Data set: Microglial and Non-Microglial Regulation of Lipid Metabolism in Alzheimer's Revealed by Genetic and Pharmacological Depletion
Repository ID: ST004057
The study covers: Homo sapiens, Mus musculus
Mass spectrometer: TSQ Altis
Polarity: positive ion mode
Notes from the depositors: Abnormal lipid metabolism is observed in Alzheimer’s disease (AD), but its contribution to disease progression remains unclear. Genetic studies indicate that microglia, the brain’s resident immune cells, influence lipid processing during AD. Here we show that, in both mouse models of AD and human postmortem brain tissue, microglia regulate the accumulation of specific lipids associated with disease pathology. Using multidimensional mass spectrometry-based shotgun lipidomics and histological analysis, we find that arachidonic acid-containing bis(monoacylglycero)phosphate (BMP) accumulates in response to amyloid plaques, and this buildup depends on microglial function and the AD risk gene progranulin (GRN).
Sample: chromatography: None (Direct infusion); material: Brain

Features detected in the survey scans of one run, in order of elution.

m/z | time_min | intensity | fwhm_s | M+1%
905.7 | 6.22 | 1.7e5 | 6 | -
627.1 | 6.23 | 2.2e5 | 38 | -
870.2 | 6.23 | 1.8e5 | 9 | -
664.1 | 6.23 | 1.6e5 | 12 | -
973.6 | 6.25 | 2.4e5 | 17 | -
972.3 | 6.25 | 2.3e5 | 6 | 72
956.0 | 6.25 | 2.1e5 | 24 | -
656.5 | 6.25 | 2.0e5 | 45 | -
716.0 | 6.25 | 2.0e5 | 3 | -
657.9 | 6.25 | 1.8e5 | 7 | -
961.0 | 6.25 | 1.8e5 | 6 | -
943.1 | 6.25 | 1.6e5 | 13 | -
999.0 | 6.25 | 1.6e5 | 12 | -
635.1 | 6.26 | 2.2e5 | 6 | -
890.2 | 6.26 | 1.9e5 | 13 | -
611.8 | 6.26 | 1.9e5 | 10 | -
987.0 | 6.26 | 1.8e5 | 13 | -
857.7 | 6.27 | 2.4e5 | 18 | -
621.2 | 6.27 | 2.3e5 | 14 | -
915.9 | 6.27 | 2.2e5 | 7 | -
717.9 | 6.27 | 2.2e5 | 6 | -
707.1 | 6.27 | 2.1e5 | 9 | -
719.7 | 6.27 | 2.0e5 | 22 | -
677.9 | 6.27 | 1.8e5 | 14 | -
907.6 | 6.29 | 2.2e5 | 6 | -
960.7 | 6.29 | 1.9e5 | 15 | -
992.9 | 6.29 | 1.7e5 | 13 | -
992.1 | 6.29 | 1.6e5 | 16 | -
983.4 | 6.30 | 2.1e5 | 38 | -
984.0 | 6.30 | 1.6e5 | 7 | -
613.5 | 6.30 | 1.4e5 | 8 | -
628.8 | 6.30 | 1.2e5 | 6 | -
751.6 | 6.31 | 2.4e5 | 5 | -
683.9 | 6.31 | 1.9e5 | 6 | -
657.0 | 6.33 | 2.0e5 | 10 | -
995.2 | 6.33 | 1.8e5 | 24 | -
721.0 | 6.34 | 2.1e5 | 6 | -
619.0 | 6.34 | 1.9e5 | 10 | -
889.0 | 6.34 | 1.8e5 | 8 | -
619.9 | 6.35 | 2.1e5 | 8 | -
700.1 | 6.37 | 2.4e5 | 8 | -
987.6 | 6.37 | 2.3e5 | 63 | -
926.6 | 6.38 | 2.3e5 | 18 | -
953.0 | 6.38 | 2.2e5 | 9 | -
661.7 | 6.38 | 2.1e5 | 7 | -
881.3 | 6.38 | 2.0e5 | 6 | -
963.3 | 6.38 | 1.9e5 | 8 | 97
905.0 | 6.38 | 1.5e5 | 18 | -
714.0 | 6.38 | 1.1e5 | 6 | -
950.8 | 6.39 | 2.4e5 | 12 | -
907.8 | 6.39 | 1.8e5 | 7 | -
610.0 | 6.41 | 2.0e5 | 8 | -
971.0 | 6.41 | 1.8e5 | 10 | -
745.3 | 6.42 | 2.3e5 | 8 | -
889.8 | 6.42 | 2.2e5 | 14 | -
873.9 | 6.42 | 2.1e5 | 18 | -
972.6 | 6.42 | 2.1e5 | 22 | -
618.8 | 6.42 | 1.9e5 | 11 | -
659.0 | 6.42 | 1.7e5 | 5 | -
968.8 | 6.42 | 1.7e5 | 5 | -
998.4 | 6.42 | 1.5e5 | 3 | -
675.7 | 6.42 | 1.3e5 | 7 | -
667.5 | 6.43 | 2.1e5 | 23 | -
918.2 | 6.43 | 1.9e5 | 18 | -
981.5 | 6.43 | 1.9e5 | 14 | -
666.9 | 6.43 | 1.8e5 | 10 | -
658.0 | 6.43 | 1.7e5 | 3 | -
633.0 | 6.43 | 1.7e5 | 6 | -
827.0 | 6.45 | 2.3e5 | 6 | -
705.3 | 6.45 | 2.2e5 | 19 | -
921.1 | 6.45 | 2.2e5 | 6 | -
704.2 | 6.45 | 2.0e5 | 14 | -
971.8 | 6.45 | 1.9e5 | 19 | -
720.8 | 6.45 | 1.9e5 | 7 | -
985.9 | 6.45 | 1.9e5 | 10 | -
976.0 | 6.45 | 1.8e5 | 3 | -
672.0 | 6.45 | 1.7e5 | 8 | -
602.0 | 6.46 | 2.3e5 | 35 | -
603.0 | 6.46 | 2.2e5 | 12 | -
629.9 | 6.46 | 1.8e5 | 14 | -
716.9 | 6.46 | 1.7e5 | 6 | -
837.3 | 6.47 | 2.1e5 | 8 | -
645.8 | 6.47 | 2.1e5 | 23 | -
997.9 | 6.47 | 1.9e5 | 6 | -
719.3 | 6.47 | 1.8e5 | 18 | -
727.9 | 6.49 | 2.3e5 | 6 | -
875.2 | 6.49 | 2.1e5 | 8 | -
727.0 | 6.49 | 1.9e5 | 5 | -
887.1 | 6.49 | 1.9e5 | 10 | -
971.5 | 6.49 | 1.9e5 | 33 | -
691.0 | 6.49 | 1.6e5 | 6 | -
991.9 | 6.49 | 1.6e5 | 6 | -
621.1 | 6.50 | 2.4e5 | 7 | -
876.0 | 6.50 | 2.2e5 | 6 | -
883.1 | 6.50 | 2.0e5 | 11 | -
705.8 | 6.50 | 1.9e5 | 12 | -
706.9 | 6.50 | 1.9e5 | 19 | -
981.1 | 6.50 | 1.8e5 | 14 | -
846.0 | 6.51 | 2.2e5 | 9 | -
650.0 | 6.51 | 2.1e5 | 6 | -
